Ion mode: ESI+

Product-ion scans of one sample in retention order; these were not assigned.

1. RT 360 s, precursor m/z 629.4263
(87.0480,17)
(89.0576,49)
(115.0725,19)
(125.0956,20)
(133.0820,21)
(177.1113,39)
(198.0835,20)
(200.1402,18)
(211.1159,20)
(263.0971,18)
(307.2654,34)
(308.2096,22)
(323.2100,21)
(323.2544,26)
(323.8511,18)
(324.2669,25)
(337.0975,17)
(338.2411,20)
(369.1921,23)
(423.2892,18)
(439.3512,20)
(591.4240,20)
(612.4348,18)
(622.3792,17)
(626.3729,166)
(626.8846,70)
(627.3857,108)
(629.4205,999)

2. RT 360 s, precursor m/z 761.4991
(89.0591,110)
(133.0833,92)
(197.1272,48)
(225.1293,56)
(230.1576,48)
(253.1440,50)
(265.1637,50)
(270.1548,48)
(285.2015,46)
(287.1489,45)
(307.2622,72)
(309.1097,45)
(309.2965,50)
(320.2254,58)
(341.1473,45)
(361.1897,54)
(427.2438,50)
(463.2357,56)
(467.3342,48)
(469.3285,61)
(592.3148,60)
(713.0887,45)
(720.5125,45)
(752.9398,53)
(757.4681,130)
(758.4391,128)
(759.4466,355)
(761.5057,999)

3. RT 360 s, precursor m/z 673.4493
(87.0453,32)
(89.0584,63)
(125.1000,26)
(131.0871,24)
(133.0872,79)
(157.1209,30)
(172.1067,26)
(177.1122,65)
(199.1293,48)
(221.1102,24)
(235.2010,25)
(247.2066,27)
(275.1961,31)
(307.2593,69)
(323.7071,27)
(339.1820,29)
(450.3161,32)
(467.3140,39)
(485.3300,30)
(609.4037,26)
(635.4699,33)
(659.7288,26)
(669.7291,50)
(670.4246,155)
(670.9132,96)
(671.4262,114)
(671.9078,35)
(673.4500,999)

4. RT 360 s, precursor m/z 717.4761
(125.0969,36)
(133.0860,76)
(177.1149,49)
(187.1413,52)
(199.1273,47)
(215.1243,52)
(287.1710,28)
(293.2158,27)
(307.2608,91)
(308.2450,30)
(309.1947,26)
(310.2934,28)
(321.2390,34)
(337.2056,70)
(433.2006,27)
(546.3083,29)
(547.0023,31)
(631.3792,28)
(662.4143,36)
(677.4219,46)
(695.4257,30)
(707.3951,32)
(713.4392,74)
(713.9821,34)
(714.4471,142)
(715.4409,197)
(715.9044,34)
(717.4730,999)

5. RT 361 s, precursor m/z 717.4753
(89.0613,55)
(143.0840,29)
(144.0763,75)
(199.1279,38)
(213.1116,27)
(215.1299,47)
(232.1365,40)
(263.1972,28)
(307.2644,74)
(353.2431,36)
(385.1799,23)
(401.2250,31)
(403.2095,33)
(415.1939,26)
(481.2653,33)
(535.2845,28)
(675.4155,28)
(677.3990,41)
(678.4235,36)
(696.4634,23)
(713.8621,23)
(714.1008,25)
(714.4412,73)
(714.7316,28)
(714.9171,23)
(715.4342,96)
(715.9290,35)
(717.4771,999)

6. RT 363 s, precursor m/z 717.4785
(89.0613,63)
(133.0833,41)
(157.0894,27)
(168.1228,24)
(187.1120,27)
(215.1285,24)
(221.1364,58)
(227.1247,31)
(254.1557,28)
(264.1982,23)
(307.2571,34)
(323.2539,23)
(333.2333,23)
(450.8166,24)
(455.3019,25)
(603.8333,24)
(673.0683,25)
(677.4202,24)
(684.2701,24)
(713.7543,30)
(714.0958,24)
(714.4494,133)
(714.7772,115)
(714.9409,41)
(715.1125,54)
(715.4599,102)
(715.9545,40)
(717.4761,999)

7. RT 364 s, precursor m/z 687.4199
(89.0584,241)
(133.0846,268)
(165.1260,90)
(177.1118,90)
(199.1323,130)
(221.1390,104)
(227.2030,283)
(241.2149,89)
(243.1497,100)
(259.1575,181)
(283.1754,89)
(300.1895,156)
(307.2660,89)
(412.2588,100)
(623.3591,115)
(669.4131,98)
(670.4077,196)
(671.4032,87)
(683.9068,270)
(684.3332,83)
(684.3962,409)
(684.4892,104)
(685.0836,302)
(685.3366,96)
(685.4252,999)
(685.6360,83)
(685.7653,151)
(687.4255,950)

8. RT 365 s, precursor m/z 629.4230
(89.0614,48)
(95.0493,23)
(117.0903,17)
(123.0779,15)
(125.0952,24)
(133.0847,75)
(146.1149,21)
(149.0943,21)
(177.1096,55)
(188.1021,44)
(199.1250,27)
(221.1328,32)
(253.1312,16)
(254.1393,25)
(307.2637,21)
(324.1770,17)
(482.2741,15)
(550.0005,17)
(564.6595,20)
(575.4331,16)
(586.7328,16)
(625.7108,15)
(626.0399,19)
(626.3760,61)
(626.7261,34)
(627.3987,81)
(627.8873,22)
(629.4225,999)

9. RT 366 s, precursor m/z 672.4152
(89.0572,279)
(95.0891,232)
(123.0823,260)
(127.0745,246)
(133.0866,407)
(135.1149,265)
(177.1130,279)
(199.1245,308)
(203.1151,218)
(221.1405,341)
(227.1329,199)
(243.1485,256)
(265.1668,218)
(307.2614,488)
(309.1936,260)
(319.2338,223)
(390.3083,204)
(473.2394,308)
(574.2244,208)
(608.6863,199)
(669.3511,256)
(669.4061,753)
(669.8961,383)
(670.0515,218)
(670.4175,999)
(670.7634,313)
(670.8852,256)
(672.4091,994)

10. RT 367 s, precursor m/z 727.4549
(89.0570,59)
(133.0862,83)
(137.1333,34)
(177.1073,58)
(215.1267,51)
(229.1100,30)
(243.1226,39)
(243.1545,45)
(245.1384,35)
(307.2586,30)
(309.7014,31)
(385.1728,63)
(400.2378,35)
(403.2864,35)
(430.8401,37)
(440.3000,41)
(539.3599,30)
(641.3565,39)
(691.4295,43)
(702.4205,39)
(709.4143,36)
(714.4274,39)
(717.6893,36)
(724.4343,78)
(724.9648,50)
(725.4500,150)
(725.9470,50)
(727.4604,999)

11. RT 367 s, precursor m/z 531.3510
(89.0609,85)
(109.1019,28)
(124.0808,37)
(125.0955,28)
(133.0873,127)
(155.0991,90)
(165.0835,44)
(168.1129,28)
(177.1112,67)
(188.1018,39)
(190.1196,39)
(199.1305,45)
(201.1469,71)
(221.1374,57)
(227.1274,49)
(243.1544,38)
(253.1438,41)
(327.2088,31)
(343.2486,97)
(369.2336,73)
(371.2401,142)
(387.2382,59)
(501.9741,31)
(513.3498,109)
(529.3192,569)
(529.3691,170)
(529.8181,275)
(531.3528,999)

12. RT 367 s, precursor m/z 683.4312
(87.0408,37)
(133.0869,46)
(161.1002,29)
(177.1102,64)
(195.1013,37)
(215.1234,33)
(227.1479,35)
(227.1978,70)
(245.1166,36)
(307.1679,31)
(307.2681,47)
(325.2719,56)
(375.2029,31)
(493.3177,32)
(510.9406,31)
(597.3076,38)
(611.3387,32)
(622.3928,37)
(640.4691,36)
(669.4235,56)
(680.3908,49)
(680.4476,45)
(680.9203,76)
(681.3950,138)
(681.4290,106)
(681.8934,34)
(681.9268,39)
(683.4354,999)

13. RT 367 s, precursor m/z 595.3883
(89.0580,321)
(109.1099,244)
(124.0814,291)
(133.0901,589)
(199.1286,535)
(215.1319,268)
(227.2013,946)
(254.1644,398)
(271.1463,250)
(276.1553,268)
(280.1778,250)
(283.1397,232)
(319.2614,327)
(325.2764,351)
(333.2066,238)
(391.1939,285)
(407.3001,244)
(438.3105,244)
(523.2806,333)
(561.3641,309)
(581.3690,487)
(582.3640,244)
(583.9142,226)
(586.0017,256)
(592.3615,262)
(592.4327,238)
(592.8580,666)
(593.3589,999)

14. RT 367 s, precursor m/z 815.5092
(133.0819,44)
(215.1259,50)
(227.1240,39)
(232.1339,21)
(313.2775,20)
(323.2558,33)
(383.1917,25)
(419.2381,27)
(539.7865,23)
(589.1730,20)
(655.2543,19)
(685.4249,28)
(729.4006,21)
(730.4141,22)
(759.4926,24)
(798.4710,23)
(802.4902,20)
(811.4447,33)
(811.5289,28)
(811.5784,24)
(811.9805,23)
(812.4650,64)
(812.5134,53)
(812.9300,23)
(812.9964,22)
(813.4530,67)
(813.5089,74)
(815.5096,999)

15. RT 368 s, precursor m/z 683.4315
(89.0572,36)
(133.0874,40)
(161.1244,38)
(173.0895,23)
(175.1101,27)
(184.0720,29)
(191.1436,24)
(199.1061,28)
(215.1233,51)
(227.1983,29)
(243.1622,30)
(265.1652,28)
(287.1458,45)
(307.2619,39)
(325.2783,25)
(419.2232,24)
(505.2801,31)
(592.7899,24)
(597.3190,29)
(654.3326,31)
(667.0303,26)
(671.4313,26)
(679.3729,32)
(679.9315,32)
(680.4242,49)
(680.9077,35)
(681.4263,203)
(683.4310,999)

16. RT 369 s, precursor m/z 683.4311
(133.0842,16)
(155.0670,11)
(155.1140,11)
(171.0720,19)
(177.1146,16)
(191.1419,13)
(215.1294,12)
(216.0939,13)
(227.1983,16)
(243.1192,30)
(307.2834,13)
(325.2689,11)
(331.1714,15)
(332.1810,11)
(419.2254,13)
(427.2402,14)
(597.3237,18)
(598.3319,12)
(611.3453,14)
(663.4396,12)
(664.4446,15)
(679.8784,13)
(680.4501,15)
(680.7283,12)
(680.9533,13)
(681.3928,35)
(681.9122,12)
(683.4327,999)

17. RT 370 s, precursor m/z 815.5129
(184.0721,7)
(185.0809,8)
(199.0946,15)
(231.1410,6)
(244.1202,8)
(287.1453,11)
(291.2327,6)
(319.2141,6)
(325.2776,12)
(370.3435,6)
(375.1995,10)
(551.2992,8)
(553.3202,6)
(632.8306,7)
(729.4045,61)
(730.4000,13)
(731.4073,10)
(811.4478,11)
(811.4926,9)
(811.5600,35)
(811.9644,8)
(812.4855,12)
(812.5692,12)
(812.6028,11)
(813.0341,7)
(813.4894,29)
(813.5729,6)
(815.5123,999)

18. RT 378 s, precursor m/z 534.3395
(85.1015,30)
(87.0433,28)
(89.0608,151)
(95.0850,22)
(102.0711,48)
(117.0953,25)
(124.0793,68)
(133.0844,140)
(164.1061,22)
(168.1055,24)
(177.1135,131)
(188.1052,64)
(199.1272,51)
(210.1219,26)
(221.1382,48)
(233.0677,25)
(284.1701,30)
(323.2516,46)
(428.2635,26)
(439.2485,35)
(520.3527,23)
(523.3413,67)
(524.3690,28)
(531.3849,810)
(531.8220,69)
(531.8524,59)
(532.3883,290)
(534.3379,999)

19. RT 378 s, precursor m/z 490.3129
(89.0606,133)
(102.0683,25)
(124.0800,51)
(133.0855,187)
(134.0906,30)
(144.0785,20)
(146.0944,40)
(155.0986,66)
(166.0895,29)
(177.1122,183)
(188.1010,22)
(190.1210,16)
(199.1232,37)
(210.1158,34)
(221.1378,39)
(232.1290,29)
(233.0706,19)
(257.2441,20)
(323.2585,41)
(395.2289,45)
(395.7273,18)
(479.3267,28)
(479.8243,24)
(487.3082,122)
(487.3617,388)
(487.8066,64)
(488.3594,144)
(490.3106,999)

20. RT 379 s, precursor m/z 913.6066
(89.0603,7)
(90.0619,11)
(133.0902,19)
(145.0126,8)
(171.0607,7)
(197.1153,7)
(215.1255,8)
(259.1577,9)
(307.2586,6)
(309.1564,9)
(353.2191,8)
(391.2143,7)
(569.3240,9)
(592.3133,7)
(619.4538,7)
(638.4124,7)
(707.4777,7)
(892.5764,7)
(909.6558,42)
(910.5377,10)
(910.5986,7)
(910.6599,14)
(911.4370,9)
(911.4866,14)
(911.5360,17)
(911.6135,24)
(911.9941,8)
(913.6057,999)

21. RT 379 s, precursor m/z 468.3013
(89.0598,107)
(102.0698,34)
(111.0733,16)
(117.0878,16)
(124.0795,18)
(131.0709,17)
(133.0865,136)
(146.0933,20)
(155.1009,32)
(166.0912,24)
(169.1910,17)
(177.1147,114)
(188.1017,27)
(195.1257,17)
(199.1233,19)
(207.0565,18)
(210.1104,20)
(221.1381,48)
(232.1280,34)
(283.1794,74)
(373.2075,36)
(443.2762,17)
(457.3126,23)
(457.8143,30)
(465.3012,95)
(465.7916,81)
(466.3046,36)
(468.2977,999)

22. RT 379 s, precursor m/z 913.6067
(89.0596,20)
(133.0829,20)
(137.1033,7)
(177.1707,7)
(269.1421,7)
(287.1669,8)
(291.2100,6)
(357.3116,7)
(416.2373,8)
(428.3228,6)
(504.2606,6)
(536.8083,6)
(558.8441,7)
(578.3710,7)
(677.0764,7)
(707.8191,7)
(909.6482,31)
(909.6910,22)
(910.0142,7)
(910.0831,6)
(910.4987,8)
(910.5634,10)
(910.6219,11)
(910.6620,14)
(911.2174,9)
(911.5348,9)
(911.6141,9)
(913.6055,999)

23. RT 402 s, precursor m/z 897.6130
(159.0734,15)
(171.1171,9)
(175.1313,10)
(184.0765,10)
(196.1127,9)
(199.1292,10)
(215.1284,24)
(240.1692,10)
(289.0970,9)
(309.2769,10)
(324.2584,9)
(422.3453,9)
(435.3380,9)
(464.2747,9)
(529.2630,9)
(552.3359,9)
(680.9186,9)
(826.0450,9)
(866.5240,9)
(885.1172,9)
(893.5793,14)
(893.6490,23)
(894.0361,18)
(894.4914,12)
(894.5555,21)
(895.5012,9)
(895.5935,20)
(897.6111,999)

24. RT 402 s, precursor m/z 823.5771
(117.0916,12)
(133.0840,24)
(136.1211,10)
(152.1192,9)
(177.1157,24)
(187.1244,10)
(215.1289,16)
(243.1302,16)
(255.1844,10)
(336.2277,11)
(370.3288,10)
(397.2520,9)
(416.2171,10)
(426.7410,9)
(475.2794,9)
(639.5612,13)
(815.4888,12)
(818.2676,10)
(819.4917,31)
(819.5271,41)
(819.6096,12)
(820.0137,33)
(820.5107,34)
(821.0228,14)
(821.4420,15)
(821.5199,35)
(821.5942,19)
(823.5749,999)

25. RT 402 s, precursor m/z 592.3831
(89.0606,92)
(133.0854,64)
(177.1122,36)
(221.1379,28)
(271.2612,36)
(409.3442,25)
(410.3511,22)
(413.3833,30)
(589.4281,999)
(589.8652,50)
(589.9010,38)
(590.4310,338)
(592.3804,697)

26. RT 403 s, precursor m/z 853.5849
(89.0600,11)
(113.0944,8)
(169.0992,10)
(185.0689,9)
(189.1295,8)
(215.1243,12)
(227.1319,9)
(269.1376,13)
(307.2632,9)
(318.7162,9)
(433.3308,8)
(562.3568,8)
(619.2905,8)
(621.3472,9)
(795.5595,8)
(797.4417,9)
(815.5121,8)
(834.4753,9)
(846.5748,10)
(849.5016,19)
(849.6373,27)
(849.6998,15)
(850.0439,9)
(850.5251,19)
(850.6317,18)
(851.4595,14)
(851.5549,32)
(853.5846,999)

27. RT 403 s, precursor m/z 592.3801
(85.1042,24)
(89.0593,76)
(133.0853,139)
(177.1140,37)
(183.2102,24)
(210.1161,32)
(221.1424,22)
(301.2250,25)
(409.3520,37)
(589.4273,999)
(589.8986,95)
(590.4327,420)
(592.3812,809)

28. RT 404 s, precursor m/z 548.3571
(87.0785,18)
(89.0603,165)
(119.0825,21)
(133.0870,121)
(169.1902,18)
(177.1093,47)
(178.1128,26)
(199.1251,26)
(221.1422,25)
(312.2457,21)
(525.2951,20)
(545.4019,855)
(545.8647,36)
(546.4037,435)
(546.8426,23)
(548.3519,999)

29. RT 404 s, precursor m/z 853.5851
(89.0595,6)
(103.0765,6)
(215.1323,13)
(229.1438,6)
(268.1255,6)
(271.1240,6)
(296.1958,6)
(298.1928,9)
(307.2658,9)
(399.2304,6)
(421.3036,6)
(569.3241,6)
(677.4135,8)
(687.3252,6)
(715.4370,7)
(832.6022,8)
(836.1287,6)
(849.4724,15)
(849.5413,11)
(849.6400,21)
(850.0311,9)
(850.5121,19)
(850.6245,10)
(850.6794,8)
(850.9984,10)
(851.4731,10)
(851.5535,31)
(853.5861,999)

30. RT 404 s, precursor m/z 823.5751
(99.1173,8)
(117.0901,10)
(135.0789,8)
(184.0742,8)
(185.0769,9)
(191.1081,7)
(199.1613,8)
(201.1124,12)
(215.1216,9)
(257.2047,8)
(270.3165,10)
(317.1597,8)
(479.3067,11)
(652.1623,9)
(711.3829,9)
(784.5282,9)
(819.4583,8)
(819.5186,39)
(819.6072,33)
(820.0094,25)
(820.4947,22)
(820.5269,24)
(820.6048,18)
(821.0204,16)
(821.4966,13)
(821.5547,32)
(821.9764,9)
(823.5745,999)

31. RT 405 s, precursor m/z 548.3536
(85.1022,24)
(89.0606,89)
(99.1190,18)
(111.0746,17)
(117.0948,26)
(133.0873,82)
(134.0882,15)
(146.0921,15)
(177.1131,90)
(183.2100,30)
(187.0931,16)
(199.1246,42)
(221.1382,41)
(222.1431,19)
(239.1405,25)
(257.1924,15)
(271.2585,21)
(377.2174,29)
(446.2707,14)
(487.3664,15)
(545.4017,708)
(545.8788,50)
(546.4050,307)
(548.3538,999)

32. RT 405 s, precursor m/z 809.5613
(185.0705,5)
(223.1400,7)
(235.1273,9)
(257.2471,8)
(280.1798,5)
(307.2616,10)
(308.7306,5)
(309.2117,5)
(315.2576,5)
(349.1664,7)
(362.1669,6)
(414.2864,5)
(417.2259,5)
(435.8033,5)
(442.2430,5)
(454.3230,6)
(476.3044,6)
(557.8345,6)
(589.8728,5)
(619.3945,5)
(805.0193,8)
(805.6023,18)
(806.5278,11)
(806.5955,12)
(807.0264,6)
(807.4684,12)
(807.5376,15)
(809.5601,999)

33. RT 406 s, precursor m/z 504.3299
(80.0524,13)
(83.0867,14)
(85.1011,19)
(86.1059,24)
(89.0592,158)
(90.0646,15)
(124.0788,13)
(133.0853,142)
(144.0746,17)
(155.1017,25)
(169.1959,23)
(177.1116,87)
(183.2079,15)
(199.1305,18)
(210.1151,13)
(221.1394,24)
(271.2643,23)
(308.2296,13)
(327.2043,22)
(481.2594,24)
(493.3308,17)
(493.8503,22)
(501.3773,517)
(501.8235,54)
(502.1713,13)
(502.3773,238)
(502.8160,24)
(504.3281,999)

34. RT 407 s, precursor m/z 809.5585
(90.0561,5)
(133.0912,5)
(177.1132,9)
(178.1093,5)
(184.0724,6)
(307.2609,9)
(471.3183,6)
(645.5127,5)
(702.1099,5)
(805.4474,8)
(805.4942,14)
(805.6020,12)
(806.0197,10)
(806.5524,12)
(807.0051,6)
(807.1438,7)
(807.4684,17)
(807.5272,20)
(808.0220,6)
(809.5583,999)

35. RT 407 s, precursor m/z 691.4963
(85.0597,10)
(89.0592,27)
(133.0872,17)
(165.1291,8)
(195.1392,7)
(206.1618,7)
(210.1201,8)
(221.1389,9)
(227.1288,9)
(254.1406,8)
(307.2609,14)
(309.1883,8)
(310.2779,11)
(323.2556,9)
(361.2346,9)
(479.6652,9)
(620.7023,8)
(687.3090,8)
(687.4318,22)
(687.9420,206)
(688.4415,82)
(688.5449,9)
(688.7359,7)
(688.9471,34)
(689.4158,27)
(689.4637,29)
(689.9225,12)
(691.4971,999)

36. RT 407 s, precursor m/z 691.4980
(89.0605,20)
(102.0660,18)
(133.0875,22)
(134.0884,9)
(135.1158,8)
(177.1148,25)
(227.1227,11)
(239.1605,10)
(270.3173,8)
(277.1532,8)
(307.2617,16)
(387.1128,10)
(505.3554,10)
(518.2896,8)
(671.4222,10)
(673.9626,8)
(675.3674,8)
(675.4481,11)
(686.2798,8)
(687.4438,39)
(687.9461,157)
(688.4396,74)
(688.5380,17)
(688.9017,8)
(688.9610,21)
(689.4548,35)
(689.9624,8)
(691.4951,999)

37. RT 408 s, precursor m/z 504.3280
(85.1031,84)
(89.0600,155)
(97.1009,20)
(102.0685,25)
(103.0755,17)
(113.1331,25)
(114.0661,19)
(127.1517,36)
(133.0848,139)
(166.0916,25)
(169.1980,25)
(177.1115,158)
(178.1172,26)
(199.1328,21)
(221.1388,67)
(243.1261,20)
(289.1576,18)
(301.2255,21)
(385.2419,19)
(429.3156,16)
(449.3043,18)
(457.2825,16)
(481.2649,17)
(501.3755,620)
(501.8302,78)
(502.3760,292)
(502.8181,18)
(504.3271,999)

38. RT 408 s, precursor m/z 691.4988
(87.0415,10)
(89.0604,16)
(90.0633,7)
(123.0410,6)
(133.0862,27)
(134.0884,9)
(177.1099,12)
(284.2675,8)
(350.2089,6)
(367.2796,6)
(391.6716,6)
(417.2379,6)
(453.3521,7)
(503.3099,7)
(577.3848,6)
(615.4033,6)
(631.8787,6)
(684.4362,6)
(687.4316,18)
(687.9413,132)
(688.4413,77)
(688.5461,10)
(688.9421,49)
(689.4195,16)
(689.4664,29)
(689.8804,7)
(689.9833,7)
(691.4962,999)

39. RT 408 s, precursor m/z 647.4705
(89.0592,43)
(102.0677,20)
(109.1013,9)
(117.0911,9)
(131.0688,11)
(133.0848,36)
(177.1125,28)
(215.1256,8)
(223.1485,8)
(232.1363,8)
(251.0802,11)
(257.2469,8)
(271.2679,8)
(283.2590,14)
(293.2233,8)
(340.2459,8)
(562.4697,8)
(628.4581,10)
(632.4130,8)
(643.4028,18)
(643.9171,193)
(643.9848,16)
(644.3388,9)
(644.4145,164)
(644.9193,60)
(645.4034,33)
(645.4521,18)
(647.4697,999)

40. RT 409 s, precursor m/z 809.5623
(89.0582,8)
(215.1258,7)
(283.2644,6)
(307.2650,5)
(805.4971,13)
(805.5455,6)
(805.6103,11)
(806.0032,5)
(806.4855,5)
(806.5320,10)
(806.6230,7)
(807.0049,8)
(807.4509,8)
(807.5375,17)
(809.5590,999)

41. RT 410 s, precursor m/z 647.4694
(89.0584,26)
(109.1119,10)
(133.0834,20)
(169.0973,6)
(177.1164,9)
(179.1018,7)
(270.3164,8)
(283.2635,28)
(284.2659,8)
(308.2183,7)
(316.2932,7)
(321.2498,8)
(327.1946,7)
(352.2604,7)
(435.3068,8)
(439.3136,10)
(439.3381,12)
(539.3235,7)
(601.4014,8)
(639.4069,12)
(643.4130,24)
(643.7357,7)
(643.9142,219)
(644.4169,150)
(644.9208,57)
(645.4528,31)
(645.9161,7)
(647.4700,999)

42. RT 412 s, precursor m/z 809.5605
(307.2581,6)
(805.5140,11)
(805.6066,17)
(807.4728,8)
(807.5413,13)
(809.5588,999)

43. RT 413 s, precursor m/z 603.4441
(85.1004,5)
(87.0751,6)
(89.0594,43)
(95.0857,10)
(109.0783,6)
(124.0828,5)
(133.0839,16)
(147.1017,9)
(157.1272,6)
(173.0995,7)
(177.1158,8)
(221.1415,13)
(270.3212,9)
(272.2657,6)
(283.2662,56)
(284.2662,11)
(301.1884,6)
(317.7349,6)
(323.2101,6)
(548.3680,9)
(599.3859,19)
(599.7431,6)
(599.8882,206)
(600.3897,158)
(600.8886,75)
(601.4086,27)
(601.8974,7)
(603.4449,999)

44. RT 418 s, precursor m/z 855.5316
(283.2636,112)
(853.0546,32)
(853.5839,999)
(855.5300,189)

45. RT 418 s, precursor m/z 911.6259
(89.0586,8)
(127.1447,6)
(133.0856,10)
(173.1262,6)
(175.1037,7)
(177.1124,6)
(225.1248,7)
(232.1424,5)
(247.0733,5)
(263.2340,7)
(274.1440,8)
(283.2650,14)
(324.1840,5)
(430.2447,5)
(625.3307,6)
(669.3775,6)
(896.6046,5)
(907.5448,17)
(907.5978,68)
(907.6862,17)
(908.0377,7)
(908.5410,9)
(908.6011,52)
(909.0753,5)
(909.4674,5)
(909.5146,5)
(909.6008,30)
(911.6265,999)

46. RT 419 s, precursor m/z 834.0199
(89.0599,82)
(90.0625,35)
(117.0889,32)
(133.0874,77)
(166.0922,26)
(177.1120,102)
(178.1140,28)
(184.0754,28)
(221.1387,35)
(229.1440,23)
(265.1589,34)
(271.1592,23)
(283.2631,469)
(284.2684,114)
(285.2757,66)
(307.2150,26)
(353.2173,24)
(635.3937,23)
(800.5137,40)
(801.0126,32)
(822.5425,32)
(830.5079,40)
(830.5785,25)
(831.0364,311)
(831.4356,26)
(831.5382,249)
(832.0436,136)
(834.0187,999)

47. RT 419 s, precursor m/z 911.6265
(89.0597,5)
(133.0845,7)
(283.2581,12)
(284.2690,5)
(382.1403,5)
(907.6026,62)
(908.5305,7)
(908.6058,29)
(908.6816,14)
(909.6005,27)
(911.6271,999)

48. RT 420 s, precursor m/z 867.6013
(87.0455,5)
(89.0582,12)
(133.0872,10)
(283.2629,32)
(284.2598,7)
(307.2611,9)
(309.2787,6)
(485.3586,5)
(863.5693,36)
(863.6537,11)
(864.0115,10)
(864.5747,42)
(864.6546,10)
(865.5801,22)
(867.6006,999)

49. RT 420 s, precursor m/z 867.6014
(89.0592,5)
(133.0839,5)
(215.1254,5)
(283.2634,12)
(863.5751,43)
(863.6476,16)
(864.5724,45)
(864.6516,16)
(865.5159,17)
(865.5729,19)
(867.6011,999)

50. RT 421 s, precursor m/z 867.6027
(125.0971,6)
(215.1229,6)
(283.2669,17)
(626.8762,5)
(863.5674,62)
(863.6472,20)
(864.0356,6)
(864.5785,37)
(864.6559,13)
(865.4820,5)
(865.5792,22)
(865.6576,7)
(867.6014,999)

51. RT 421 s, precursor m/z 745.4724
(87.0451,24)
(89.0604,144)
(103.0735,25)
(117.0924,41)
(133.0851,156)
(175.0989,17)
(177.1109,47)
(199.1280,20)
(221.1413,46)
(235.0424,17)
(239.2328,16)
(243.1531,17)
(265.1677,30)
(283.2642,562)
(284.2636,129)
(285.2766,53)
(329.3029,25)
(353.2172,24)
(397.2380,19)
(457.2761,16)
(503.2991,24)
(734.4526,26)
(734.9777,17)
(742.4714,25)
(742.9915,99)
(743.4910,235)
(743.5511,168)
(745.4661,999)
